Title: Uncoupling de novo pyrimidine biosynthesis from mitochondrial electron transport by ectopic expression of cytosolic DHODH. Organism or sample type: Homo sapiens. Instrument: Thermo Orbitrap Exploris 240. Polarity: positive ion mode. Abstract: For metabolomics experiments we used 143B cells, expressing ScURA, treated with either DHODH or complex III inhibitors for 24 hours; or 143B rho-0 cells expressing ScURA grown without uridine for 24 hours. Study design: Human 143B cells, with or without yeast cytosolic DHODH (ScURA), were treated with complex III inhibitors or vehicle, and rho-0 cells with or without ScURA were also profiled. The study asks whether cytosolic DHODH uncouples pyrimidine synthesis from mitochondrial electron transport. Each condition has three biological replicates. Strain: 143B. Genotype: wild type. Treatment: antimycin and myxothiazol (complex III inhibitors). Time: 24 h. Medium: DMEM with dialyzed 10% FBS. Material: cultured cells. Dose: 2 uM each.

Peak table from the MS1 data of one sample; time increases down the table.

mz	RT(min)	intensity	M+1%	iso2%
247.058	6.42	4.5e5	-	-
101.071	6.42	7.5e4	-	-
165.060	6.42	5.8e4	-	-
212.099	6.43	3.4e5	-	-
212.103	6.43	1.7e5	-	-
274.187	6.43	1.1e5	-	-
212.106	6.43	6.5e4	-	-
711.109	6.43	6.4e4	-	-
342.212	6.45	6.7e4	-	-
78.786	6.46	2.1e5	-	-
215.094	6.46	1.0e5	-	-
786.164	6.46	6.7e4	-	-
181.038	6.48	8.9e5	-	-
79.674	6.48	2.2e5	-	-
212.090	6.48	1.1e5	-	-
79.896	6.48	9.1e4	-	-
607.560	6.48	5.9e4	-	-
210.196	6.48	5.8e4	-	-
715.048	6.49	2.0e5	-	-
711.054	6.49	1.8e5	-	-
195.123	6.51	5.9e5	-	-
403.230	6.51	1.2e5	-	-
364.117	6.51	1.0e5	-	-
78.786	6.52	2.3e5	-	-
102.128	6.54	3.7e5	-	-
179.064	6.54	5.9e4	-	-
118.086	6.56	4.1e5	-	-
176.971	6.56	2.3e5	-	-
711.109	6.59	7.7e4	-	-
195.123	6.60	6.2e5	-	-
237.196	6.60	8.6e4	-	-
194.085	6.62	8.1e5	-	-
224.059	6.63	1.1e5	-	-
104.071	6.68	7.4e5	-	-
198.089	6.70	8.2e4	-	-
421.049	6.70	7.2e4	-	-
158.154	6.76	9.7e4	-	-
222.097	6.76	6.4e4	-	-
247.129	6.77	1.1e5	-	-
711.111	6.77	9.8e4	-	-
79.896	6.79	1.4e5	-	-
249.108	6.79	9.5e4	-	-
88.112	6.80	6.4e4	-	-
237.185	6.80	6.2e4	-	-
177.768	6.82	6.1e4	-	-
79.008	6.85	7.5e5	-	-
204.087	6.85	1.3e5	-	-
550.562	6.85	8.8e4	-	-
306.049	6.85	7.7e4	-	-
178.268	6.85	6.2e4	-	-
709.032	6.85	6.2e4	-	-
194.085	6.87	5.9e5	-	-
275.135	6.87	1.4e5	-	-
79.230	6.88	9.3e5	-	-
120.066	6.88	3.7e5	-	-
178.123	6.88	1.6e5	-	-
715.097	6.88	1.0e5	-	-
61.340	6.88	9.5e4	-	-
666.055	6.88	7.9e4	-	-
197.117	6.88	6.0e4	-	-
344.091	6.90	1.5e5	-	-
713.044	6.90	6.3e4	-	-
613.052	6.90	5.8e4	-	-
78.786	6.91	4.0e5	-	-
471.557	6.91	3.1e5	-	-
452.045	6.91	1.4e5	-	-
711.039	6.93	1.5e5	-	-
259.107	6.93	1.4e5	-	-
226.927	6.93	9.6e4	-	-
212.088	6.93	7.0e4	-	-
711.054	6.95	2.6e5	-	-
500.054	6.95	1.4e5	-	-
385.129	6.95	1.3e5	-	-
264.253	6.95	1.1e5	-	-
279.119	6.95	1.0e5	-	-
73.028	6.95	7.5e4	-	-
171.138	6.95	6.2e4	-	-
177.768	6.95	6.1e4	-	-
173.021	6.95	5.9e4	-	-
120.066	6.96	9.5e5	-	-
810.134	6.96	9.3e4	39	-
718.023	6.96	8.3e4	-	-
215.094	6.96	6.5e4	-	-
312.547	6.98	4.9e5	-	-
364.552	6.99	4.2e5	-	-
470.558	6.99	2.2e5	-	-
446.552	6.99	1.5e5	-	-
499.057	7.01	7.8e5	-	-
556.054	7.01	7.5e5	-	-
604.065	7.01	6.4e5	-	-
389.056	7.01	3.9e5	-	-
552.559	7.01	2.7e5	-	-
610.056	7.01	2.4e5	-	-
61.451	7.01	9.5e4	-	-
350.121	7.01	8.7e4	-	-
193.082	7.01	7.5e4	-	-
114.055	7.01	6.1e4	-	-
396.046	7.01	6.0e4	-	-
606.062	7.02	1.0e6	-	-
873.075	7.02	5.6e5	-	-
660.064	7.02	5.2e5	-	-
723.053	7.02	3.6e5	-	-
708.073	7.02	1.8e5	-	-
368.545	7.02	1.6e5	-	-
711.029	7.02	1.4e5	-	-
548.067	7.02	1.0e5	-	-
282.118	7.02	9.1e4	-	-
146.081	7.02	6.5e4	-	-
255.232	7.02	6.5e4	-	-
605.063	7.04	1.0e6	-	-
393.051	7.04	9.5e5	-	-
365.550	7.04	5.8e5	-	-
78.786	7.04	4.4e5	-	-
366.549	7.04	3.9e5	-	-
313.546	7.04	3.9e5	-	-
259.107	7.04	2.8e5	-	-
554.556	7.04	2.2e5	-	-
551.561	7.04	1.7e5	-	-
713.099	7.04	1.4e5	-	-
346.039	7.04	1.2e5	-	-
418.054	7.04	1.2e5	-	-
196.126	7.04	1.1e5	-	-
87.044	7.04	1.0e5	-	-
61.562	7.04	8.5e4	-	-
288.041	7.04	8.4e4	-	-
877.568	7.04	6.1e4	-	-
224.149	7.04	6.0e4	-	-
497.060	7.05	6.4e5	-	-
311.549	7.05	5.8e5	-	-
557.053	7.05	3.3e5	-	-
363.553	7.05	2.5e5	-	-
664.058	7.05	2.1e5	-	-
286.044	7.05	1.4e5	-	-
715.564	7.05	1.3e5	-	-
79.451	7.05	1.0e5	-	-
580.559	7.05	9.4e4	-	-
601.070	7.05	9.2e4	-	-
578.562	7.05	8.8e4	-	-
78.564	7.05	8.6e4	-	-
79.341	7.05	8.3e4	-	-
302.233	7.05	6.3e4	-	-
79.008	7.07	8.9e5	-	-
501.054	7.07	6.3e5	-	-
603.066	7.07	4.6e5	-	-
395.048	7.07	4.5e5	-	-
416.557	7.07	4.4e5	-	-
232.044	7.07	3.3e5	-	-
79.896	7.07	1.7e5	-	-
869.081	7.07	1.5e5	-	-
874.573	7.07	1.2e5	-	-
105.090	7.07	9.2e4	-	-
684.203	7.07	8.7e4	-	-
792.574	7.07	6.4e4	-	-
339.048	7.09	1.0e6	-	-
417.555	7.09	9.7e5	-	-
550.063	7.09	9.6e5	-	-
391.054	7.09	8.8e5	-	-
443.058	7.09	5.1e5	-	-
495.063	7.09	2.6e5	-	-
367.547	7.09	2.5e5	-	-
422.548	7.09	2.4e5	-	-
558.052	7.09	2.0e5	-	-
713.566	7.09	1.7e5	-	-
713.108	7.09	1.7e5	-	-
712.567	7.09	1.7e5	-	-
179.091	7.09	1.6e5	-	-
605.563	7.09	1.5e5	-	-
715.105	7.09	1.5e5	-	-
821.071	7.09	1.3e5	-	-
309.552	7.09	1.3e5	-	-
608.558	7.09	8.5e4	-	-
602.068	7.09	8.0e4	-	-
177.768	7.09	6.5e4	-	-
607.060	7.10	1.1e6	-	-
79.674	7.10	4.6e5	-	-
549.065	7.10	3.7e5	-	-
503.051	7.10	3.4e5	-	-
474.552	7.10	2.3e5	-	-
291.038	7.10	1.9e5	-	-
715.032	7.10	1.4e5	-	-
711.569	7.10	1.4e5	-	-
312.165	7.10	1.1e5	-	-
79.007	7.10	1.1e5	-	-
879.066	7.10	1.0e5	-	-
141.067	7.10	8.7e4	-	-
101.060	7.10	6.7e4	-	-
581.557	7.10	6.3e4	-	-
876.570	7.10	6.0e4	-	-
710.571	7.10	6.0e4	-	-
79.230	7.12	1.1e6	-	-
79.452	7.12	8.7e5	-	-
420.551	7.12	8.1e5	-	-
337.052	7.12	5.5e5	-	-
874.074	7.12	5.3e5	81	-
310.550	7.12	4.6e5	-	-
421.549	7.12	4.6e5	-	-
715.049	7.12	4.1e5	-	-
871.078	7.12	2.9e5	-	-
473.554	7.12	2.5e5	-	-
390.055	7.12	1.5e5	-	-
